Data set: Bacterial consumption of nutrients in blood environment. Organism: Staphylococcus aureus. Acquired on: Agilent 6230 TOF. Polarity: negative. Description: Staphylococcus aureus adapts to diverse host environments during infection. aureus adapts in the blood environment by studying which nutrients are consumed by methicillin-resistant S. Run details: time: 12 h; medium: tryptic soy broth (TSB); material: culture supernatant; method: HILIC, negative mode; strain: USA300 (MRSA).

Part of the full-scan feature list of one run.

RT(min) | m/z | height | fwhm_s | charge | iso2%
1.82 | 305.020 | 3.0e5 | 3 | - | -
1.82 | 505.097 | 2.5e5 | 3 | - | -
1.82 | 311.055 | 2.2e5 | 4 | - | -
1.82 | 257.032 | 1.9e5 | 4 | - | -
1.82 | 291.038 | 1.9e5 | 3 | - | -
1.82 | 166.974 | 1.5e5 | 7 | - | -
1.82 | 813.255 | 1.1e5 | 5 | 1 | -
1.82 | 275.043 | 1.0e5 | 3 | - | -
1.82 | 110.975 | 9.7e4 | 4 | - | -
1.82 | 387.062 | 7.8e4 | 3 | - | -
1.82 | 554.165 | 6.9e4 | 3 | - | -
1.82 | 563.102 | 6.1e4 | 3 | - | -
1.84 | 402.994 | 7.3e5 | 4 | 1 | 5
1.84 | 611.043 | 3.9e5 | 3 | - | -
1.84 | 297.049 | 3.3e5 | 7 | 1 | -
1.84 | 319.043 | 1.7e5 | 4 | 1 | -
1.84 | 634.175 | 1.4e5 | 4 | 1 | -
1.84 | 549.087 | 1.1e5 | 4 | - | -
1.84 | 322.983 | 1.1e5 | 3 | - | -
1.84 | 500.971 | 1.1e5 | 3 | - | -
1.84 | 1080.355 | 6.0e4 | 3 | - | -
1.84 | 405.070 | 5.2e4 | 4 | - | -
1.84 | 535.108 | 5.0e4 | 3 | - | -
1.84 | 900.287 | 4.9e4 | 4 | 1 | -
1.85 | 395.026 | 2.1e5 | 5 | - | -
1.85 | 236.956 | 1.9e5 | 4 | - | -
1.85 | 341.039 | 1.3e5 | 6 | 1 | -
1.85 | 334.934 | 8.0e4 | 8 | - | -
1.85 | 347.039 | 5.4e4 | 9 | 1 | -
1.85 | 484.098 | 5.1e4 | 6 | - | -
1.85 | 439.017 | 4.9e4 | 4 | - | -
1.87 | 277.032 | 5.2e5 | 8 | 1 | -
1.87 | 144.922 | 2.9e5 | 11 | 1 | 4
1.87 | 426.124 | 2.9e5 | 6 | 1 | -
1.87 | 872.307 | 2.6e5 | 7 | 1 | 12
1.87 | 524.103 | 1.4e5 | 6 | - | -
1.87 | 264.951 | 1.3e5 | 11 | - | -
1.87 | 774.330 | 1.2e5 | 11 | 1 | 12
1.89 | 375.010 | 6.4e4 | 7 | 1 | -
1.92 | 327.059 | 4.8e5 | 9 | 1 | -
1.92 | 307.006 | 2.6e5 | 12 | 1 | -
1.92 | 112.936 | 2.2e5 | 13 | - | -
1.92 | 229.082 | 7.8e4 | 8 | 1 | -
1.92 | 412.103 | 5.8e4 | 12 | - | -
1.94 | 425.036 | 4.0e5 | 9 | 1 | -
1.94 | 196.894 | 7.0e4 | 12 | - | -
1.95 | 293.022 | 2.2e5 | 5 | - | -
1.95 | 453.198 | 1.3e5 | 9 | 1 | 6
1.97 | 551.175 | 1.4e6 | 11 | 1 | 6
1.97 | 700.172 | 7.9e4 | 15 | 1 | 9
1.97 | 907.404 | 6.2e4 | 8 | 1 | 16
1.97 | 456.101 | 4.8e4 | 10 | - | -
1.99 | 649.152 | 2.5e5 | 12 | 1 | 7
1.99 | 210.913 | 1.3e5 | 16 | 1 | 13
1.99 | 769.110 | 1.0e5 | 12 | 1 | 9
1.99 | 1005.381 | 5.2e4 | 8 | 1 | 17
2.02 | 313.043 | 3.0e5 | 14 | 1 | 3
2.04 | 867.087 | 6.4e4 | 15 | 1 | 15
2.05 | 411.020 | 4.6e5 | 13 | 1 | 4
2.07 | 508.997 | 5.7e4 | 13 | - | -
2.25 | 390.900 | 7.8e5 | 33 | - | -
2.25 | 610.799 | 1.2e5 | 32 | - | -
2.25 | 488.876 | 1.0e5 | 30 | - | -
2.25 | 452.106 | 8.3e4 | 13 | - | -
2.25 | 293.928 | 4.9e4 | 36 | - | -
2.25 | 550.083 | 4.8e4 | 12 | - | -
2.27 | 690.215 | 1.0e5 | 10 | 1 | 7
2.29 | 592.237 | 1.2e5 | 10 | 1 | 7
2.30 | 292.922 | 7.3e6 | 37 | - | -
2.30 | 194.945 | 3.5e6 | 41 | 1 | -
2.30 | 294.926 | 1.9e5 | 37 | - | -
2.30 | 512.823 | 1.3e5 | 34 | 1 | 10
2.35 | 493.170 | 1.6e5 | 11 | 1 | 5
2.35 | 591.146 | 1.3e5 | 10 | 1 | 6
2.39 | 176.934 | 8.2e4 | 50 | - | -
2.40 | 78.959 | 1.6e5 | 48 | - | -
2.40 | 819.424 | 4.7e4 | 14 | 1 | 14
2.42 | 917.401 | 5.5e4 | 13 | 1 | 16
2.44 | 196.949 | 6.3e4 | 44 | - | -
2.45 | 510.858 | 1.7e5 | 36 | - | -
2.45 | 753.234 | 1.2e5 | 21 | 1 | 10
2.50 | 96.969 | 1.1e6 | 69 | 1 | -
2.50 | 412.881 | 2.3e5 | 41 | 1 | -
2.55 | 142.974 | 5.9e5 | 81 | - | -
2.55 | 233.946 | 8.9e4 | 17 | - | -
2.55 | 728.794 | 5.4e4 | 31 | - | -
2.57 | 210.959 | 9.2e4 | 85 | - | -
2.57 | 630.817 | 7.4e4 | 26 | - | -
2.59 | 438.031 | 9.3e4 | 16 | - | -
2.59 | 224.865 | 4.9e4 | 19 | - | -
2.64 | 340.054 | 7.7e4 | 16 | 1 | -
2.65 | 196.893 | 1.0e5 | 27 | - | -
2.65 | 307.006 | 6.3e4 | 22 | 1 | 6
2.65 | 614.207 | 5.6e4 | 12 | 1 | 9
2.70 | 112.936 | 2.1e5 | 48 | - | -
2.70 | 669.982 | 5.3e4 | 15 | 1 | 7
2.74 | 452.047 | 3.0e5 | 17 | 1 | 4
2.74 | 1065.925 | 5.7e4 | 75 | - | -
2.75 | 144.922 | 5.0e5 | 88 | 1 | 4
2.75 | 354.070 | 3.9e5 | 17 | 1 | -
2.77 | 693.249 | 1.5e5 | 14 | 1 | 9
2.77 | 483.113 | 1.2e5 | 21 | 1 | -
2.79 | 425.108 | 5.4e4 | 13 | - | -
2.84 | 132.867 | 1.4e5 | 41 | - | -
2.85 | 237.984 | 3.9e5 | 121 | 1 | -
2.85 | 135.970 | 3.4e5 | 128 | - | -
2.85 | 134.864 | 1.5e5 | 38 | - | -
2.85 | 292.069 | 8.9e4 | 13 | - | -
2.85 | 256.092 | 7.4e4 | 18 | 1 | -
2.87 | 191.018 | 5.3e5 | 53 | 1 | 2
2.87 | 136.862 | 5.5e4 | 18 | - | -
2.95 | 667.233 | 7.4e4 | 15 | 1 | 11
2.97 | 217.047 | 6.4e4 | 14 | 1 | 36
2.99 | 569.257 | 5.7e4 | 17 | 1 | -
3.07 | 442.016 | 1.3e5 | 19 | 1 | 5
3.09 | 80.974 | 2.9e6 | 79 | 1 | -
3.09 | 61.988 | 4.0e5 | 137 | - | -
3.09 | 344.040 | 1.2e5 | 22 | 1 | -
3.14 | 82.972 | 9.4e5 | 81 | 1 | -
3.14 | 699.187 | 5.3e4 | 22 | 1 | 12
3.14 | 209.029 | 5.1e4 | 51 | - | -
3.20 | 411.102 | 4.9e4 | 14 | 1 | -
3.24 | 363.106 | 1.4e5 | 20 | 1 | -
3.27 | 215.032 | 8.8e4 | 14 | - | -
3.27 | 982.990 | 6.9e4 | 141 | 1 | -
3.29 | 365.101 | 6.2e4 | 25 | - | -
3.34 | 601.211 | 5.8e4 | 25 | 1 | -
3.37 | 293.065 | 2.7e5 | 11 | 1 | 32
3.37 | 320.084 | 6.1e4 | 12 | - | -
3.39 | 264.074 | 5.1e4 | 14 | - | -
3.44 | 349.091 | 7.9e4 | 28 | - | -
3.49 | 312.059 | 5.3e4 | 14 | 1 | -
3.54 | 250.058 | 2.1e5 | 13 | 1 | 33
3.54 | 277.078 | 5.8e4 | 14 | 1 | -
3.59 | 136.890 | 2.0e5 | 88 | 1 | -
3.64 | 134.893 | 5.5e5 | 88 | - | -
3.64 | 263.055 | 9.9e4 | 13 | - | -
3.64 | 135.894 | 6.7e4 | 82 | - | -
3.69 | 379.098 | 2.7e5 | 37 | 1 | 33
3.69 | 261.054 | 9.2e4 | 21 | 1 | -
3.74 | 348.168 | 6.5e4 | 46 | - | -
3.82 | 523.252 | 1.1e6 | 22 | 1 | -
3.97 | 539.138 | 6.1e4 | 15 | 1 | 38
4.04 | 215.032 | 6.1e5 | 14 | 1 | 33
4.05 | 242.050 | 7.5e4 | 15 | 1 | -
4.07 | 304.089 | 1.2e5 | 13 | - | -
4.09 | 277.070 | 4.0e5 | 13 | 1 | 35
4.17 | 339.096 | 2.9e5 | 14 | 1 | 37
4.17 | 329.093 | 7.2e4 | 13 | 1 | -
4.22 | 377.085 | 3.9e5 | 37 | 1 | -
4.22 | 265.131 | 3.8e5 | 47 | 1 | 35
4.22 | 461.217 | 3.2e5 | 21 | 1 | 36
4.22 | 364.196 | 1.4e5 | 49 | - | -
4.22 | 425.241 | 1.3e5 | 21 | 1 | -
4.22 | 480.150 | 9.3e4 | 19 | 1 | -
4.22 | 389.123 | 9.1e4 | 32 | - | -
4.22 | 552.266 | 7.3e4 | 48 | - | -
4.24 | 404.106 | 5.0e4 | 38 | - | -
4.27 | 525.248 | 7.9e5 | 46 | 1 | 37
4.27 | 323.103 | 1.8e5 | 12 | - | -
4.27 | 229.153 | 1.1e5 | 41 | - | -
4.27 | 410.184 | 9.0e4 | 38 | 1 | -
4.27 | 325.104 | 6.2e4 | 8 | - | -
4.30 | 408.186 | 4.7e4 | 51 | - | -
4.32 | 350.183 | 1.4e5 | 45 | 1 | -
4.32 | 372.212 | 8.5e4 | 54 | - | -
4.32 | 489.272 | 7.2e4 | 40 | 1 | -
4.32 | 112.039 | 4.8e4 | 61 | - | -
4.34 | 435.236 | 7.6e4 | 50 | - | -
4.34 | 343.147 | 6.4e4 | 29 | - | -
4.34 | 603.265 | 5.6e4 | 31 | - | -
4.37 | 295.105 | 1.5e5 | 43 | - | -
4.37 | 297.103 | 5.4e4 | 44 | 1 | -
4.40 | 251.115 | 6.0e4 | 36 | - | -
4.42 | 325.115 | 7.6e4 | 11 | - | -
4.42 | 487.303 | 5.8e4 | 11 | - | -
4.45 | 286.142 | 5.8e4 | 15 | - | -
4.47 | 391.101 | 1.9e6 | 15 | 1 | 36
4.47 | 418.120 | 3.1e5 | 14 | 1 | -
4.47 | 499.183 | 5.6e4 | 22 | 1 | -
4.47 | 442.223 | 5.3e4 | 14 | - | -
4.50 | 469.117 | 3.4e5 | 14 | 1 | 5
4.52 | 401.131 | 1.6e5 | 15 | - | -
4.52 | 453.194 | 1.1e5 | 36 | - | -
4.52 | 420.127 | 5.8e4 | 11 | - | -
4.54 | 615.261 | 6.8e4 | 13 | 1 | 15
4.55 | 455.194 | 4.8e4 | 30 | - | -
4.55 | 888.269 | 4.7e4 | 13 | 1 | 18
4.64 | 402.123 | 9.4e4 | 5 | 1 | -
4.65 | 356.135 | 6.4e4 | 37 | - | -
4.65 | 302.081 | 4.8e4 | 7 | - | -
4.69 | 338.166 | 1.1e5 | 33 | - | -
4.69 | 681.176 | 6.6e4 | 12 | 1 | 9
4.69 | 236.023 | 6.5e4 | 6 | 1 | -
4.72 | 91.003 | 4.5e6 | 98 | 1 | 1
4.72 | 364.167 | 1.2e5 | 20 | - | -
4.72 | 632.297 | 5.4e4 | 8 | - | -
4.75 | 362.101 | 3.6e5 | 15 | 1 | 36
4.75 | 440.119 | 6.5e4 | 11 | 1 | -
4.75 | 378.186 | 5.9e4 | 51 | - | -
4.79 | 373.122 | 1.3e5 | 33 | - | -
4.79 | 588.109 | 5.7e4 | 10 | 1 | -
4.83 | 239.059 | 1.5e5 | 4 | - | -
4.83 | 293.114 | 1.0e5 | 6 | 1 | -
4.83 | 407.173 | 9.8e4 | 4 | 1 | -
4.83 | 401.113 | 7.2e4 | 18 | - | -
4.83 | 271.070 | 5.9e4 | 4 | - | -
4.83 | 203.081 | 5.7e4 | 5 | - | -
4.83 | 171.005 | 5.0e4 | 12 | - | -
4.83 | 241.055 | 4.9e4 | 4 | - | -
4.85 | 326.124 | 1.4e5 | 22 | - | -
4.87 | 259.129 | 3.9e6 | 27 | 1 | 2
4.87 | 300.189 | 1.2e5 | 7 | 1 | -
4.87 | 180.065 | 5.1e4 | 10 | - | -
4.88 | 322.153 | 1.8e6 | 8 | 1 | 34
4.88 | 286.176 | 5.9e5 | 7 | 1 | 2
4.88 | 425.272 | 5.8e5 | 7 | 1 | 5
4.88 | 336.168 | 3.3e5 | 33 | 1 | -
4.88 | 366.178 | 3.3e5 | 35 | 1 | 35
4.88 | 400.168 | 2.5e5 | 16 | 1 | -
4.88 | 461.246 | 2.4e5 | 10 | 1 | 37
4.88 | 376.198 | 2.3e5 | 20 | 1 | -
4.88 | 448.229 | 2.1e5 | 6 | 1 | -
4.88 | 445.221 | 1.7e5 | 20 | 1 | 36
4.88 | 164.070 | 1.5e5 | 6 | 1 | -
4.88 | 340.223 | 1.4e5 | 7 | 1 | -
4.88 | 201.123 | 1.3e5 | 14 | - | -
4.88 | 485.260 | 1.3e5 | 8 | 1 | -
4.88 | 409.244 | 1.2e5 | 7 | 1 | -
4.88 | 349.171 | 1.2e5 | 18 | - | -
4.88 | 380.193 | 1.2e5 | 51 | - | -
4.88 | 330.190 | 1.1e5 | 5 | - | -
4.88 | 200.047 | 9.7e4 | 6 | 1 | -
4.88 | 394.169 | 8.5e4 | 52 | - | -
4.88 | 263.996 | 7.4e4 | 6 | 1 | -
4.88 | 328.183 | 7.4e4 | 5 | - | -
4.88 | 414.180 | 6.9e4 | 45 | - | -
4.88 | 457.263 | 6.5e4 | 30 | 1 | -
4.88 | 582.270 | 6.5e4 | 20 | 1 | 45
4.88 | 454.210 | 6.1e4 | 30 | - | -
4.88 | 488.266 | 5.3e4 | 17 | - | -
4.88 | 210.076 | 5.3e4 | 6 | - | -
4.88 | 354.144 | 4.9e4 | 7 | - | -
4.88 | 421.215 | 4.9e4 | 28 | - | -
4.90 | 378.208 | 1.8e5 | 5 | - | -
4.90 | 539.264 | 1.6e5 | 9 | 1 | 25
4.90 | 237.096 | 1.4e5 | 31 | - | -
4.90 | 268.097 | 6.8e4 | 7 | - | -
4.92 | 573.356 | 5.3e4 | 13 | - | -
4.92 | 309.110 | 5.2e4 | 15 | - | -
4.93 | 406.133 | 6.8e4 | 7 | - | -
4.95 | 216.042 | 5.3e4 | 7 | - | -
4.97 | 429.235 | 1.7e5 | 7 | - | -
4.97 | 545.282 | 1.7e5 | 5 | - | -
4.97 | 471.279 | 1.1e5 | 5 | - | -
4.97 | 318.110 | 9.6e4 | 4 | 1 | -
4.97 | 546.304 | 8.6e4 | 15 | - | -
4.97 | 406.194 | 8.0e4 | 5 | - | -
4.97 | 552.276 | 6.6e4 | 12 | - | -
4.97 | 408.183 | 5.3e4 | 10 | - | -
4.97 | 396.169 | 5.3e4 | 68 | 1 | -
4.98 | 344.183 | 2.6e5 | 18 | 1 | -
4.98 | 328.044 | 2.3e5 | 7 | - | -
4.98 | 343.147 | 1.3e5 | 6 | - | -
4.98 | 818.323 | 6.5e4 | 5 | - | -
4.98 | 459.315 | 5.3e4 | 4 | - | -
4.98 | 603.265 | 5.2e4 | 7 | - | -
4.98 | 410.183 | 4.9e4 | 12 | - | -
5.00 | 265.130 | 5.1e5 | 5 | - | -
5.00 | 525.247 | 5.1e5 | 5 | 1 | 38
5.00 | 229.154 | 4.8e5 | 5 | 1 | -
5.00 | 489.265 | 2.0e5 | 4 | - | -
5.00 | 134.866 | 1.9e5 | 8 | - | -
5.00 | 132.867 | 1.7e5 | 8 | - | -
5.00 | 380.183 | 8.5e4 | 6 | - | -
5.00 | 588.183 | 8.0e4 | 7 | 1 | -
5.00 | 615.231 | 6.7e4 | 7 | - | -
5.00 | 136.863 | 6.6e4 | 8 | - | -
5.00 | 277.088 | 6.6e4 | 18 | - | -
5.00 | 574.167 | 6.3e4 | 7 | 1 | -
5.02 | 281.090 | 3.0e5 | 15 | 1 | 37
5.02 | 263.113 | 1.5e5 | 15 | 1 | -
5.02 | 223.084 | 1.3e5 | 9 | 1 | 35
5.02 | 352.164 | 1.2e5 | 16 | 1 | -
5.02 | 372.212 | 1.1e5 | 9 | - | -
5.02 | 359.106 | 6.6e4 | 22 | - | -
5.02 | 354.152 | 5.1e4 | 9 | - | -
5.03 | 328.115 | 3.5e5 | 13 | 1 | 34
5.03 | 633.325 | 3.2e5 | 18 | 1 | 11
5.03 | 358.196 | 2.7e5 | 20 | 1 | -
5.03 | 420.129 | 1.3e5 | 6 | - | -
5.03 | 362.182 | 1.2e5 | 8 | - | -
5.03 | 326.206 | 9.5e4 | 9 | 1 | -
5.03 | 519.163 | 6.4e4 | 5 | - | -
5.03 | 532.296 | 6.0e4 | 17 | 1 | -
5.03 | 367.182 | 5.8e4 | 8 | - | -
5.03 | 384.148 | 5.1e4 | 4 | - | -
5.03 | 299.048 | 5.0e4 | 7 | - | -
5.05 | 245.113 | 1.1e6 | 20 | 1 | -
5.05 | 473.208 | 3.7e5 | 16 | 1 | -
5.05 | 553.233 | 1.9e5 | 7 | 1 | 9
5.05 | 292.140 | 1.6e5 | 13 | - | -
5.05 | 263.070 | 1.6e5 | 8 | 1 | -
5.05 | 187.107 | 1.2e5 | 9 | 1 | -
5.05 | 749.353 | 9.3e4 | 4 | - | -
5.05 | 293.118 | 8.0e4 | 4 | 1 | -
5.05 | 406.138 | 7.6e4 | 4 | - | -
5.05 | 279.099 | 6.7e4 | 10 | - | -
5.05 | 379.172 | 4.8e4 | 10 | - | -
5.07 | 132.029 | 9.8e5 | 9 | 1 | -
5.07 | 374.157 | 2.0e5 | 10 | 1 | -
5.07 | 388.172 | 2.0e5 | 9 | - | -
5.07 | 425.179 | 6.8e4 | 5 | - | -
5.07 | 412.115 | 6.7e4 | 5 | - | -
5.07 | 887.469 | 5.9e4 | 8 | 1 | 23
5.07 | 393.190 | 5.4e4 | 18 | - | -
5.08 | 146.045 | 6.1e5 | 7 | 1 | 10
5.08 | 231.097 | 2.0e5 | 6 | - | -
5.08 | 330.184 | 1.9e5 | 9 | 1 | -
5.08 | 517.215 | 1.6e5 | 6 | - | -
5.08 | 231.128 | 1.6e5 | 8 | - | -
5.08 | 360.146 | 1.4e5 | 4 | - | -
5.08 | 459.230 | 1.3e5 | 9 | 1 | -
5.08 | 316.156 | 1.2e5 | 6 | 1 | -
5.08 | 419.210 | 1.1e5 | 6 | - | -
5.08 | 576.240 | 7.3e4 | 6 | - | -
5.08 | 253.095 | 7.1e4 | 6 | - | -
5.08 | 391.205 | 6.0e4 | 10 | - | -
5.08 | 433.227 | 5.7e4 | 6 | - | -
5.08 | 576.312 | 5.6e4 | 11 | 1 | -
5.08 | 523.217 | 5.3e4 | 6 | - | -
5.08 | 170.023 | 5.3e4 | 5 | - | -
5.10 | 602.283 | 1.6e5 | 6 | 1 | -
5.10 | 346.159 | 1.3e5 | 6 | 1 | -
5.10 | 275.087 | 1.3e5 | 5 | 1 | -
5.10 | 261.072 | 1.1e5 | 4 | - | -
5.10 | 756.396 | 9.7e4 | 5 | 1 | -
5.10 | 463.153 | 8.2e4 | 3 | - | -
5.10 | 618.265 | 6.9e4 | 3 | - | -
5.10 | 556.313 | 5.7e4 | 8 | - | -
5.10 | 342.165 | 4.8e4 | 4 | - | -
5.10 | 643.331 | 4.6e4 | 7 | - | -
5.12 | 247.093 | 1.2e5 | 3 | - | -
5.17 | 383.229 | 5.9e5 | 5 | 1 | -
5.17 | 560.275 | 4.5e5 | 7 | 1 | -
5.17 | 217.117 | 3.2e5 | 8 | 1 | -
5.17 | 134.046 | 2.6e5 | 3 | - | -
5.17 | 180.052 | 1.9e5 | 3 | - | -
5.17 | 173.092 | 1.5e5 | 4 | - | -
5.17 | 528.283 | 1.4e5 | 4 | 1 | -
5.17 | 318.165 | 1.2e5 | 7 | 1 | -
5.17 | 248.040 | 8.7e4 | 8 | - | -
5.17 | 244.129 | 5.8e4 | 4 | - | -
5.17 | 213.123 | 5.4e4 | 4 | - | -
5.17 | 397.244 | 4.8e4 | 4 | 1 | -
5.23 | 860.846 | 6.0e4 | 50 | 1 | -
5.23 | 928.833 | 5.1e4 | 46 | 1 | -
5.25 | 724.871 | 9.8e4 | 65 | 1 | -
5.25 | 792.859 | 8.0e4 | 63 | 1 | -
5.28 | 248.959 | 1.0e6 | 8 | 1 | 2
5.28 | 180.972 | 7.9e5 | 9 | 1 | 1
5.28 | 316.947 | 6.9e5 | 7 | 1 | 2
5.28 | 384.934 | 4.9e5 | 7 | 1 | 3
5.28 | 452.922 | 2.9e5 | 9 | 1 | 3
5.28 | 520.909 | 2.3e5 | 60 | 1 | 4
5.28 | 588.897 | 1.8e5 | 61 | 1 | 4
5.28 | 656.884 | 1.2e5 | 71 | 1 | 4
5.28 | 184.058 | 1.0e5 | 6 | 1 | -
5.28 | 252.045 | 6.5e4 | 6 | 1 | -
5.28 | 320.033 | 5.1e4 | 6 | - | -
5.28 | 456.007 | 5.0e4 | 5 | - | -
5.28 | 388.020 | 4.9e4 | 6 | 1 | -
5.45 | 549.166 | 8.9e4 | 13 | 1 | 7
5.63 | 170.042 | 6.3e4 | 12 | 1 | -
6.12 | 156.026 | 9.7e4 | 22 | - | -
6.13 | 224.014 | 7.2e4 | 23 | - | -
6.23 | 260.124 | 4.9e4 | 26 | - | -
6.25 | 112.039 | 6.8e4 | 74 | - | -
6.32 | 135.970 | 1.0e5 | 76 | - | -
6.38 | 132.922 | 8.6e4 | 83 | - | -
6.48 | 144.922 | 1.7e5 | 58 | - | -
6.62 | 791.489 | 2.0e5 | 16 | 1 | 11
6.63 | 723.501 | 3.0e5 | 16 | 1 | 12
6.63 | 713.473 | 2.6e5 | 16 | 1 | 43
6.82 | 363.127 | 4.7e4 | 25 | - | -
6.97 | 175.071 | 9.7e4 | 14 | 1 | -
7.10 | 319.161 | 6.5e5 | 6 | 1 | 2
7.10 | 387.149 | 3.6e5 | 7 | 1 | 3
7.10 | 273.156 | 7.4e4 | 6 | 1 | -
7.10 | 309.132 | 6.3e4 | 7 | 1 | 50
7.33 | 131.045 | 9.1e4 | 15 | 1 | -
7.47 | 711.219 | 9.5e4 | 9 | 1 | 9
7.48 | 795.180 | 5.9e4 | 11 | 1 | 17
7.80 | 196.946 | 8.1e4 | 118 | - | -
7.88 | 387.149 | 4.7e4 | 36 | - | -
7.98 | 966.000 | 4.3e5 | 208 | - | -
8.15 | 128.958 | 3.0e5 | 104 | - | -
8.17 | 967.003 | 9.4e4 | 220 | - | -
8.28 | 216.933 | 5.3e4 | 66 | - | -
8.70 | 949.669 | 1.0e5 | 14 | 1 | 19
